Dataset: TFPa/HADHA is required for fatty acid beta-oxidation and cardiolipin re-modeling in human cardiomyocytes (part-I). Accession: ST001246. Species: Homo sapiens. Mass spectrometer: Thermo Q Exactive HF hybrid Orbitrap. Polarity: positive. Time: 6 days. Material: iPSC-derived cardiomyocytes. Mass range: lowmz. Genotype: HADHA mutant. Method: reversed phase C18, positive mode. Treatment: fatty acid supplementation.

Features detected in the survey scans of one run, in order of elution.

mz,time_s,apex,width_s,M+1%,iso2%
288.9218,198,2.6e5,11,-,-
278.8934,198,2.2e5,10,-,-
438.3487,198,2.0e5,11,-,-
515.4571,198,1.9e5,6,23,-
196.1591,198,1.8e5,9,-,-
218.9198,198,1.7e5,10,-,-
214.0705,198,1.6e5,11,-,-
447.3469,199,2.0e5,14,-,-
933.4353,200,5.0e5,4,-,-
159.0303,200,5.6e5,21,-,-
219.0475,200,4.8e5,27,-,-
944.4405,200,3.8e5,3,83,-
225.6015,201,1.5e6,2,-,-
894.3825,201,1.5e6,2,56,-
225.8450,201,1.4e6,2,-,-
221.3448,201,1.3e6,2,-,-
221.5886,201,1.1e6,2,-,-
225.8521,201,8.7e5,2,-,-
214.0992,201,8.5e5,13,-,-
903.2911,201,7.7e5,2,-,-
221.5956,201,6.6e5,2,-,-
225.7195,201,4.5e5,2,-,-
1000.5024,201,4.2e5,3,62,-
928.4097,201,3.6e5,2,-,-
243.1139,201,1.7e5,2,-,-
958.4559,201,1.3e6,3,39,-
929.4057,201,1.0e6,3,-,-
916.4094,201,7.3e5,3,102,-
907.8508,201,1.1e6,2,31,-
505.4726,201,8.9e5,4,34,-
547.4580,201,7.5e5,2,38,-
617.5364,201,3.2e5,2,-,-
919.3896,201,3.1e5,2,-,-
965.3066,202,2.4e5,2,-,-
725.5200,202,1.7e5,2,-,-
923.3230,202,2.1e5,2,-,-
166.0975,203,3.5e5,75,-,-
130.1613,203,2.9e5,7,-,-
703.5082,203,1.7e5,2,-,-
411.3400,203,1.7e5,4,-,-
317.1148,203,3.4e5,3,-,-
381.2979,203,2.7e5,2,-,-
681.4945,203,2.5e5,2,86,-
226.2166,203,1.9e5,4,-,-
659.4806,204,2.7e5,2,77,-
209.0807,205,7.2e5,4,-,-
454.2928,205,6.7e5,3,35,-
191.0703,205,6.2e5,5,-,-
449.3369,205,2.6e5,3,-,-
450.3576,205,1.3e6,3,29,-
798.5875,205,1.1e6,2,60,-
167.0338,205,1.0e6,3,-,-
691.4182,205,9.7e5,3,43,11
214.1015,205,9.2e5,46,-,-
481.2529,205,4.8e5,2,-,-
121.0284,205,4.7e5,3,-,-
261.1484,205,4.6e5,3,-,-
471.2249,205,4.2e5,2,-,-
135.0837,205,3.8e5,7,-,-
422.3260,205,3.7e5,3,-,-
615.4549,205,3.7e5,3,65,-
214.1085,205,3.0e5,4,-,-
520.4364,205,1.7e5,3,-,-
214.0739,205,3.5e5,8,-,-
160.0228,205,3.5e5,10,-,-
312.3260,205,2.0e5,3,-,-
210.3127,206,1.8e5,6,-,-
593.4415,206,3.9e5,3,66,-
416.3732,206,3.3e5,2,-,-
388.3423,206,2.5e5,2,-,-
371.3154,207,7.6e5,3,29,-
571.4287,207,3.4e5,2,-,-
142.9481,207,2.1e5,34,-,-
383.3996,207,2.3e5,3,-,-
636.4600,208,1.9e6,3,43,11
568.1917,208,1.3e6,2,58,36
549.4159,208,3.9e5,2,54,-
425.4464,208,3.5e5,2,-,-
441.3337,208,2.1e5,2,-,-
658.4416,208,2.0e5,2,42,-
490.4255,208,1.0e6,4,34,-
487.3757,208,2.2e5,2,-,-
350.3416,208,2.0e5,5,-,-
395.3133,209,3.4e5,2,-,-
447.3832,209,2.7e5,2,-,-
527.4034,209,2.5e5,3,83,-
278.8935,209,2.1e5,42,-,-
390.3576,209,1.7e5,2,-,-
214.1018,209,9.7e5,40,-,-
129.1022,209,4.9e5,10,-,-
505.4731,209,3.8e5,3,34,-
214.0315,209,2.0e5,10,-,-
142.0039,209,1.9e5,24,-,-
503.4572,210,1.5e6,3,36,-
505.3891,210,2.3e5,2,72,-
458.4206,210,2.0e5,2,-,-
483.3767,211,2.0e5,3,54,-
409.3787,211,3.5e5,2,24,-
187.0575,211,3.0e5,49,-,-
224.2007,211,2.4e5,77,-,-
368.4252,212,8.1e5,3,27,-
213.2309,212,2.0e5,2,-,-
461.3627,212,5.2e5,3,32,-
214.9541,212,1.9e5,4,-,-
548.4678,213,3.1e5,2,30,-
506.4206,213,2.1e5,3,-,-
364.3574,213,1.2e6,2,24,-
211.1936,213,1.8e5,10,-,-
367.3184,214,2.8e5,2,28,-
196.1803,214,1.8e5,24,-,-
124.0870,215,3.2e5,16,-,-
317.1149,215,4.6e5,12,20,-
531.4884,215,3.7e5,5,45,-
164.9205,215,1.9e5,26,-,-
579.2926,215,1.8e5,7,-,-
432.2381,215,1.7e5,9,-,-
226.9513,216,6.2e5,47,-,-
121.0285,216,1.5e5,5,-,-
334.3079,216,3.3e5,3,-,-
477.3917,216,1.6e5,3,-,-
156.1131,216,1.2e6,16,-,-
135.0838,216,3.7e5,10,-,-
196.1612,216,1.8e5,8,-,-
684.4965,217,1.3e6,3,38,9
706.4784,217,6.3e5,1,42,-
350.2543,217,2.4e5,26,-,-
455.4093,217,1.8e5,4,-,-
435.3944,217,1.6e5,2,-,-
236.1676,217,9.7e5,3,-,-
129.1022,217,6.0e5,44,-,-
140.0682,217,5.8e5,2,-,-
300.1445,217,5.7e5,75,-,-
371.2404,217,4.7e5,3,24,-
381.2979,217,4.5e5,10,25,20
463.3782,217,2.9e5,4,-,-
485.3597,217,2.0e5,3,-,-
218.9198,217,2.0e5,41,-,-
279.1410,217,1.7e5,11,-,-
216.9227,218,5.4e5,47,-,-
164.9300,218,3.6e5,34,-,-
505.4728,218,2.2e5,2,-,-
459.2005,218,1.9e5,2,-,-
383.3995,218,9.6e5,2,27,-
367.2673,218,5.9e5,45,-,-
382.3792,218,5.8e5,2,-,-
675.6765,218,4.9e5,2,42,-
546.4071,218,4.0e5,2,32,-
459.3021,218,3.6e5,2,-,-
259.1473,218,3.1e5,10,-,-
697.6584,218,2.3e5,2,-,-
560.4227,218,2.1e5,2,-,-
158.9641,218,1.7e5,26,-,-
376.2974,218,1.6e5,3,-,-
476.3290,219,4.8e5,3,42,-
504.3599,219,3.0e5,3,-,-
135.0837,219,3.7e5,6,-,-
545.5041,219,1.7e5,3,-,-
288.9218,220,2.9e5,44,-,-
730.2472,220,2.5e5,2,-,-
520.4912,220,2.1e5,6,-,-
731.2485,220,1.9e5,2,75,-
729.2243,220,1.9e5,2,-,-
461.3625,221,1.8e6,3,37,-
483.3444,221,6.2e5,3,36,-
562.4829,221,4.8e5,3,43,-
124.0870,221,4.0e5,18,-,-
506.4204,221,1.1e6,3,33,-
214.0706,221,2.0e5,10,-,-
548.4674,222,1.1e6,3,45,-
220.9343,222,2.8e5,48,-,-
519.4885,222,5.8e5,6,-,-
854.5380,222,2.4e5,4,52,-
836.5437,223,2.5e5,4,37,-
211.1935,223,2.2e5,13,-,-
691.4179,223,2.1e5,12,53,-
441.2974,224,1.1e6,12,-,-
317.1148,224,4.0e5,31,-,-
429.2401,224,3.9e5,12,35,-
579.2926,224,2.1e5,11,19,-
803.5432,224,1.5e5,2,51,-
463.3779,224,3.1e5,3,-,-
170.0964,225,2.8e5,65,-,-
210.3133,225,1.6e5,17,-,-
901.3450,225,1.5e6,2,60,21
918.3715,226,1.4e6,2,62,22
923.3269,226,1.4e6,2,66,21
946.4028,226,1.1e6,2,58,24
988.4502,226,9.1e5,2,65,24
517.4726,226,5.9e5,6,-,-
1002.4650,226,3.2e5,2,77,-
939.2996,226,2.2e5,2,58,24
945.3820,226,1.6e5,2,-,-
533.5041,226,7.5e5,3,45,-
612.4044,226,1.5e5,3,-,-
442.3008,227,3.4e5,12,-,-
710.5334,227,2.1e5,3,-,-
419.3154,227,1.5e6,12,-,-
575.4894,227,5.5e5,3,25,-
518.4760,227,2.5e5,6,-,-
130.1619,228,2.9e5,2,-,-
645.5680,228,1.8e5,3,-,-
361.2734,228,1.7e5,4,-,-
420.3189,229,4.3e5,12,24,-
225.2092,229,1.7e5,12,-,-
838.5590,230,2.5e5,2,53,-
496.3996,230,2.1e5,3,40,-
464.3732,230,9.9e5,13,30,-
582.3941,230,3.5e5,4,38,-
812.5439,230,3.2e5,7,73,13
817.4991,230,2.5e5,6,50,-
719.5693,230,2.4e5,3,50,-
553.4074,230,2.3e5,15,53,-
839.4800,230,1.9e5,5,58,-
359.2580,230,1.6e5,2,-,-
279.1409,230,1.6e5,2,-,-
337.2738,231,8.7e5,3,27,-
788.5440,231,5.9e5,4,48,18
135.0838,231,4.1e5,13,-,-
815.4812,231,3.5e5,4,45,-
771.5170,231,2.6e5,3,41,-
339.2895,231,1.9e5,4,-,-
793.4987,232,4.6e5,4,40,-
303.1469,232,1.8e5,14,-,-
142.0040,232,1.6e5,10,-,-
480.4056,233,5.1e5,2,29,-
463.3781,233,2.1e5,3,-,-
214.0705,233,1.8e5,10,-,-
550.4827,233,1.7e5,2,-,-
642.2106,234,1.5e6,2,51,45
125.1074,234,3.0e5,64,-,-
158.9640,234,1.7e5,17,-,-
447.3831,234,4.4e5,3,34,-
196.1591,234,2.0e5,40,-,-
545.5042,234,6.3e5,4,38,6
776.5799,234,3.1e5,3,53,-
214.1477,235,1.9e5,2,-,-
214.9524,235,1.6e5,2,-,-
213.2310,235,1.6e5,6,-,-
196.1799,236,1.7e5,10,-,-
455.3130,236,3.0e5,8,41,-
520.4361,236,2.2e5,20,-,-
339.2894,236,1.8e5,3,-,-
130.1647,236,1.6e5,7,-,-
636.4963,237,1.6e6,3,42,10
533.5047,237,3.1e5,3,34,-
531.4885,237,8.0e5,3,35,-
759.5670,237,1.6e5,2,-,-
496.3997,238,4.9e5,3,30,-
135.0838,238,3.8e5,10,-,-
433.3310,238,4.0e5,10,-,-
524.4309,238,3.9e5,3,37,-
501.3550,238,2.3e5,3,-,-
366.3730,239,1.9e6,3,26,-
752.5227,239,3.0e5,3,37,-
463.3782,239,9.2e5,3,-,-
508.4363,239,9.1e5,3,41,-
480.4051,239,9.0e5,3,37,-
550.4830,239,8.1e5,2,34,-
485.3600,239,5.0e5,3,26,-
564.4986,239,3.1e5,2,49,-
453.4777,239,2.6e5,3,-,-
337.2738,239,1.7e5,5,-,-
814.5594,240,2.3e5,3,44,-
1153.7205,240,5.9e5,3,71,20
1175.7022,240,4.1e5,3,73,18
819.5136,240,1.6e5,3,-,-
838.5594,240,7.0e5,4,49,15
843.5149,240,4.4e5,3,56,11
385.2737,240,2.9e5,3,-,-
821.5312,240,2.1e5,3,57,-
865.4964,241,2.4e5,3,76,-
662.5124,241,2.8e5,3,45,-
592.4333,241,2.4e5,3,44,-
447.3831,242,2.3e5,4,38,-
559.5197,242,1.7e5,4,46,-
437.4103,242,1.7e5,2,-,-
198.1767,242,2.8e5,10,-,-
505.4225,242,1.8e5,5,-,-
675.5436,244,1.4e6,3,42,10
712.5285,244,4.8e5,3,44,-
130.1614,244,2.4e5,2,-,-
697.5249,244,2.4e5,3,60,-
214.0740,244,3.8e5,14,-,-
778.5379,244,2.5e5,6,67,-
594.4489,244,1.9e5,4,-,-
196.1794,244,1.9e5,8,-,-
279.1451,244,1.7e5,9,-,-
130.1642,244,1.6e5,8,-,-
769.4986,246,4.4e5,4,49,23
313.2735,246,2.6e5,3,-,-
338.2327,246,2.3e5,29,-,-
279.1409,246,1.9e5,13,-,-
805.2656,246,1.8e5,2,82,-
804.2620,246,1.8e5,3,-,-
764.5433,246,4.6e5,3,48,-
311.2579,246,2.6e5,5,-,-
791.4805,246,2.5e5,4,63,-
702.5070,246,2.3e5,4,65,-
196.1596,246,1.9e5,14,-,-
814.5591,246,9.8e5,3,59,-
545.5041,246,9.8e5,3,39,-
819.5145,246,7.3e5,3,42,14
361.2735,246,5.9e5,3,25,-
841.4969,246,3.4e5,3,68,-
747.5166,246,2.8e5,4,66,-
485.3595,246,2.7e5,3,-,-
798.5355,246,2.0e5,3,22,-
463.3781,246,1.8e5,3,-,-
807.5575,247,2.6e5,4,-,-
232.1195,248,9.6e5,67,-,-
214.1014,248,9.2e5,10,-,-
187.0616,248,4.4e5,50,-,-
323.1966,248,2.3e5,31,-,-
142.0039,248,1.9e5,11,-,-
196.1802,248,1.9e5,3,-,-
130.1648,248,1.6e5,4,-,-
135.0837,248,3.9e5,6,-,-
867.5125,248,1.9e5,4,53,-
804.5535,249,6.9e5,4,48,-
840.5746,249,6.3e5,4,55,22
352.2482,249,4.1e5,45,-,-
845.5304,249,3.8e5,3,51,-
547.5198,249,3.4e5,3,-,-
381.2829,249,3.1e5,30,-,-
522.4646,249,1.9e5,2,-,-
723.5416,249,8.4e5,2,37,-
435.3596,249,3.3e5,3,23,-
448.3503,249,1.7e5,5,-,-
566.3993,249,1.7e5,2,-,-
817.4968,250,7.6e5,2,56,-
387.2890,250,3.4e5,3,-,-
508.4358,250,2.7e5,2,-,-
463.3780,250,9.9e5,3,25,-
480.4042,250,9.6e5,2,28,-
538.3679,250,4.6e5,4,32,-
823.5486,250,3.1e5,3,-,-
340.3573,250,2.6e5,2,-,-
818.5906,250,2.1e5,3,-,-
719.5696,250,1.9e5,2,-,-
814.5596,251,9.7e5,3,48,25
778.5379,251,7.2e5,4,44,-
755.5177,251,4.8e5,3,53,-
944.4685,251,3.9e5,4,-,-
547.3580,251,2.5e5,4,-,-
918.4434,251,1.7e5,4,-,-
558.5092,251,1.6e5,5,-,-
984.5086,251,1.5e6,4,57,26
217.3392,251,1.4e6,3,17,-
217.3460,251,8.1e5,3,-,-
217.5900,251,7.6e5,3,-,-
935.7523,251,7.2e5,3,59,-
361.2732,251,7.1e5,3,22,-
221.5956,251,6.6e5,3,-,-
217.5968,251,4.5e5,3,-,-
557.1850,251,4.2e5,2,-,-
221.6025,251,4.1e5,4,-,-
221.8465,251,3.4e5,3,-,-
221.8533,251,2.5e5,3,-,-
599.2315,251,2.5e5,3,-,-
926.5750,251,2.2e5,2,-,-
550.4909,251,1.8e5,3,-,-
900.4140,251,1.7e5,4,-,-
502.4462,252,7.2e5,5,-,-
124.0870,252,3.6e5,24,-,-
457.3886,252,8.2e5,4,35,-
907.3279,252,6.1e5,4,63,19
806.5544,252,6.0e5,4,-,-
870.4541,252,3.3e5,2,-,-
998.5239,252,2.9e5,3,71,-
959.3419,252,2.5e5,2,-,-
214.0703,252,2.4e5,5,-,-
228.6037,252,2.0e5,4,-,-
830.5535,252,2.0e5,3,-,-
531.4878,252,1.8e5,2,-,-
942.4619,253,1.8e6,4,61,-
728.5226,253,8.3e5,5,-,-
927.4252,253,7.5e5,4,-,-
928.4322,253,7.2e5,4,53,-
549.4875,253,3.0e5,4,-,-
239.1150,253,2.5e5,4,-,-
809.5158,253,2.1e5,2,-,-
363.2894,253,1.9e5,4,-,-
495.3445,253,1.8e5,3,-,-
214.0775,254,1.2e6,38,-,-
503.4497,254,3.2e5,4,-,-
925.7469,254,3.2e5,3,68,-
210.3129,254,1.6e5,6,-,-
492.4407,254,1.5e6,2,35,-
448.3909,254,7.4e5,3,23,-
206.0893,254,6.5e5,76,-,-
903.4970,254,6.5e5,3,61,-
915.7399,254,2.1e5,2,-,-
427.3778,255,3.1e5,3,19,-
444.4046,255,2.8e5,5,-,-
383.3308,255,3.1e5,5,20,-
472.4363,255,3.0e5,3,-,-
226.9513,255,2.0e5,3,-,-
214.1053,255,3.9e5,21,-,-
259.1473,255,3.1e5,20,-,-
213.2323,255,2.1e5,2,-,-
